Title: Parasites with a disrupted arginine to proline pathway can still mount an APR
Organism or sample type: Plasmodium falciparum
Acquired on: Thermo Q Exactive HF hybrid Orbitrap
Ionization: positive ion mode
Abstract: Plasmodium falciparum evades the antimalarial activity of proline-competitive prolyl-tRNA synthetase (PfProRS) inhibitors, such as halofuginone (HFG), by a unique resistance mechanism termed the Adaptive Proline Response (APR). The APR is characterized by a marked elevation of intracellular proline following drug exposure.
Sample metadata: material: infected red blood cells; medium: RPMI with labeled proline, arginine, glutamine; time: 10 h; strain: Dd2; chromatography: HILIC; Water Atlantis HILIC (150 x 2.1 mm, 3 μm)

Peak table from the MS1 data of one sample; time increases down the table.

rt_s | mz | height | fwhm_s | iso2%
118 | 566.549 | 1.5e6 | 2 | -
118 | 125.090 | 1.3e6 | 3 | -
118 | 115.075 | 8.4e5 | 3 | -
118 | 548.539 | 7.9e5 | 2 | -
118 | 564.534 | 1.2e6 | 2 | -
118 | 546.524 | 6.4e5 | 2 | -
118 | 611.248 | 4.4e5 | 6 | -
118 | 289.273 | 4.1e5 | 3 | -
118 | 135.080 | 2.9e6 | 1 | -
118 | 536.503 | 9.4e5 | 2 | -
118 | 120.089 | 9.3e5 | 1 | -
118 | 560.500 | 6.9e5 | 2 | -
118 | 433.330 | 6.1e5 | 3 | -
118 | 641.259 | 6.0e5 | 4 | -
118 | 133.064 | 5.8e5 | 1 | -
118 | 375.154 | 5.7e5 | 3 | -
118 | 518.492 | 5.1e5 | 2 | -
119 | 100.075 | 2.6e6 | 6 | -
119 | 146.060 | 7.0e5 | 3 | -
119 | 163.075 | 6.4e5 | 4 | -
119 | 239.127 | 4.5e5 | 6 | -
119 | 366.372 | 1.1e6 | 3 | -
119 | 397.200 | 1.8e6 | 4 | -
119 | 103.801 | 1.1e6 | 4 | -
119 | 103.802 | 9.2e5 | 4 | -
119 | 118.065 | 8.0e5 | 7 | -
119 | 340.356 | 7.7e5 | 4 | -
119 | 637.622 | 6.9e5 | 4 | -
119 | 510.487 | 5.7e5 | 3 | -
119 | 108.058 | 5.2e5 | 4 | -
119 | 275.257 | 4.4e5 | 4 | -
119 | 108.059 | 4.3e5 | 4 | -
120 | 209.153 | 1.8e6 | 1 | -
120 | 107.085 | 1.5e6 | 3 | -
120 | 136.021 | 4.4e5 | 4 | -
121 | 295.117 | 1.7e6 | 4 | -
121 | 91.054 | 1.3e6 | 4 | -
121 | 256.226 | 5.5e5 | 3 | -
121 | 398.203 | 4.6e5 | 4 | -
121 | 675.674 | 2.9e6 | 4 | 9
121 | 133.064 | 8.1e5 | 3 | -
121 | 254.211 | 7.8e5 | 5 | -
121 | 227.164 | 7.7e5 | 3 | -
121 | 170.154 | 4.7e5 | 3 | -
121 | 321.314 | 4.6e5 | 4 | -
121 | 209.153 | 3.3e6 | 3 | -
121 | 191.143 | 1.9e6 | 3 | -
121 | 173.132 | 1.6e6 | 3 | -
121 | 408.307 | 1.3e6 | 3 | -
121 | 431.383 | 1.0e6 | 4 | -
121 | 193.158 | 1.0e6 | 3 | -
121 | 163.148 | 7.9e5 | 3 | -
121 | 84.584 | 6.2e5 | 4 | -
121 | 312.325 | 6.0e5 | 3 | -
121 | 181.158 | 6.0e5 | 4 | -
121 | 84.585 | 5.5e5 | 4 | -
121 | 81.070 | 4.8e5 | 4 | -
121 | 272.221 | 4.8e5 | 4 | -
121 | 105.070 | 4.5e5 | 4 | -
121 | 339.339 | 4.3e5 | 3 | -
122 | 247.226 | 7.7e5 | 3 | -
122 | 209.177 | 6.1e5 | 4 | -
122 | 194.117 | 5.2e5 | 3 | -
122 | 310.309 | 3.7e6 | 3 | -
122 | 196.169 | 3.7e6 | 10 | -
122 | 270.131 | 1.1e6 | 8 | -
122 | 420.346 | 6.9e5 | 3 | -
122 | 334.309 | 5.8e5 | 7 | -
122 | 286.985 | 4.5e5 | 4 | -
122 | 271.107 | 2.2e6 | 4 | -
123 | 478.196 | 9.0e5 | 3 | -
123 | 367.335 | 5.1e5 | 3 | -
123 | 538.482 | 4.2e5 | 5 | -
123 | 279.018 | 3.4e6 | 4 | -
123 | 192.138 | 2.2e6 | 2 | -
123 | 284.294 | 9.7e5 | 3 | -
123 | 237.992 | 5.4e5 | 4 | -
124 | 429.190 | 3.7e6 | 2 | 5
124 | 297.132 | 1.7e6 | 5 | -
124 | 310.060 | 1.5e6 | 4 | -
124 | 287.138 | 1.1e6 | 3 | -
124 | 390.312 | 9.7e5 | 3 | -
124 | 224.091 | 9.6e5 | 3 | -
124 | 350.325 | 7.9e5 | 3 | -
124 | 133.065 | 7.2e5 | 6 | -
124 | 474.248 | 5.6e5 | 1 | -
124 | 369.078 | 5.2e5 | 2 | -
124 | 333.299 | 5.0e5 | 3 | -
124 | 223.976 | 4.0e5 | 4 | -
124 | 446.216 | 3.4e6 | 2 | 3
124 | 196.169 | 3.3e6 | 8 | -
124 | 74.096 | 9.0e5 | 10 | -
124 | 277.200 | 9.0e5 | 2 | -
124 | 249.205 | 8.7e5 | 2 | -
124 | 280.263 | 5.8e5 | 4 | -
124 | 327.263 | 4.6e5 | 3 | -
125 | 717.612 | 1.6e6 | 2 | 14
125 | 445.185 | 1.2e6 | 3 | -
125 | 171.138 | 8.8e5 | 2 | -
125 | 336.310 | 8.3e5 | 2 | -
125 | 228.232 | 8.2e5 | 2 | -
125 | 294.227 | 7.5e5 | 2 | -
125 | 319.283 | 5.7e5 | 2 | -
125 | 462.211 | 9.8e5 | 3 | -
125 | 307.247 | 4.2e5 | 2 | -
125 | 256.263 | 7.0e5 | 2 | -
125 | 305.268 | 4.4e5 | 2 | -
126 | 291.252 | 1.5e6 | 2 | -
126 | 308.279 | 1.4e6 | 2 | -
126 | 329.149 | 1.2e6 | 4 | -
126 | 366.299 | 1.0e6 | 3 | -
126 | 368.315 | 7.1e5 | 3 | -
126 | 343.164 | 6.1e5 | 3 | -
126 | 75.737 | 5.7e5 | 2 | -
126 | 322.294 | 5.0e5 | 2 | -
126 | 235.190 | 1.2e6 | 2 | -
126 | 200.201 | 1.0e6 | 2 | -
126 | 97.065 | 8.0e5 | 8 | -
126 | 279.180 | 6.9e5 | 2 | -
126 | 183.113 | 6.5e5 | 2 | -
126 | 169.086 | 5.7e5 | 4 | -
126 | 233.174 | 5.4e5 | 2 | -
126 | 141.091 | 4.9e5 | 5 | -
126 | 394.352 | 2.5e6 | 2 | -
126 | 123.081 | 1.7e6 | 4 | -
126 | 172.169 | 1.6e6 | 2 | -
126 | 293.195 | 1.2e6 | 2 | -
126 | 380.336 | 1.1e6 | 2 | -
126 | 370.331 | 8.9e5 | 2 | -
126 | 324.289 | 8.8e5 | 2 | -
126 | 377.325 | 8.1e5 | 2 | -
126 | 235.154 | 7.5e5 | 1 | -
126 | 350.304 | 7.1e5 | 2 | -
126 | 183.101 | 6.6e5 | 3 | -
126 | 121.101 | 5.6e5 | 3 | -
126 | 363.309 | 5.5e5 | 2 | -
126 | 277.237 | 5.3e5 | 2 | -
126 | 368.263 | 5.1e5 | 2 | -
126 | 348.289 | 5.0e5 | 2 | -
126 | 139.075 | 4.7e5 | 4 | -
126 | 181.122 | 4.5e5 | 7 | -
126 | 153.091 | 4.4e5 | 5 | -
126 | 137.096 | 4.4e5 | 3 | -
126 | 194.117 | 4.3e5 | 2 | -
126 | 267.158 | 4.3e5 | 4 | -
126 | 166.086 | 4.3e5 | 2 | -
126 | 294.263 | 4.2e5 | 2 | -
126 | 496.207 | 4.1e5 | 2 | -
126 | 408.367 | 4.0e5 | 2 | -
126 | 111.080 | 4.0e5 | 8 | -
126 | 326.304 | 3.5e6 | 2 | -
126 | 183.078 | 3.1e6 | 2 | -
126 | 279.093 | 2.5e6 | 2 | -
126 | 195.088 | 2.3e6 | 5 | -
126 | 438.378 | 2.2e6 | 2 | -
126 | 431.205 | 2.0e6 | 2 | -
126 | 256.227 | 1.5e6 | 2 | -
126 | 424.362 | 1.3e6 | 2 | -
126 | 482.404 | 1.1e6 | 2 | -
126 | 317.112 | 1.0e6 | 2 | -
126 | 345.144 | 1.0e6 | 3 | -
126 | 101.060 | 9.8e5 | 2 | -
126 | 153.077 | 8.5e5 | 3 | -
126 | 347.159 | 7.6e5 | 2 | -
126 | 155.106 | 7.3e5 | 3 | -
126 | 298.273 | 7.2e5 | 2 | -
126 | 343.187 | 6.6e5 | 2 | -
126 | 313.118 | 5.8e5 | 2 | -
126 | 308.294 | 5.4e5 | 2 | -
126 | 197.153 | 5.1e5 | 2 | -
126 | 372.346 | 4.8e5 | 2 | -
126 | 331.128 | 4.8e5 | 2 | -
126 | 452.394 | 4.7e5 | 2 | -
126 | 186.149 | 4.7e5 | 3 | -
126 | 458.347 | 4.7e5 | 2 | -
126 | 155.047 | 4.6e5 | 2 | -
126 | 179.143 | 4.3e5 | 2 | -
126 | 376.320 | 4.1e5 | 2 | -
126 | 152.070 | 4.0e5 | 5 | -
127 | 333.144 | 2.3e6 | 2 | -
127 | 448.232 | 2.0e6 | 2 | -
127 | 211.169 | 1.7e6 | 2 | -
127 | 193.159 | 1.7e6 | 2 | -
127 | 198.076 | 1.6e6 | 2 | -
127 | 95.085 | 1.1e6 | 3 | -
127 | 175.148 | 1.1e6 | 2 | -
127 | 109.101 | 1.0e6 | 4 | -
127 | 181.026 | 1.0e6 | 2 | -
127 | 212.164 | 1.0e6 | 2 | -
127 | 240.123 | 9.6e5 | 2 | -
127 | 282.278 | 9.0e5 | 2 | -
127 | 700.570 | 8.9e5 | 2 | -
127 | 230.102 | 7.9e5 | 2 | -
127 | 272.112 | 7.7e5 | 2 | -
127 | 314.305 | 7.1e5 | 2 | -
127 | 359.123 | 6.6e5 | 2 | -
127 | 337.115 | 5.9e5 | 1 | -
127 | 391.149 | 5.9e5 | 2 | -
127 | 377.170 | 5.8e5 | 2 | -
127 | 468.389 | 5.7e5 | 2 | -
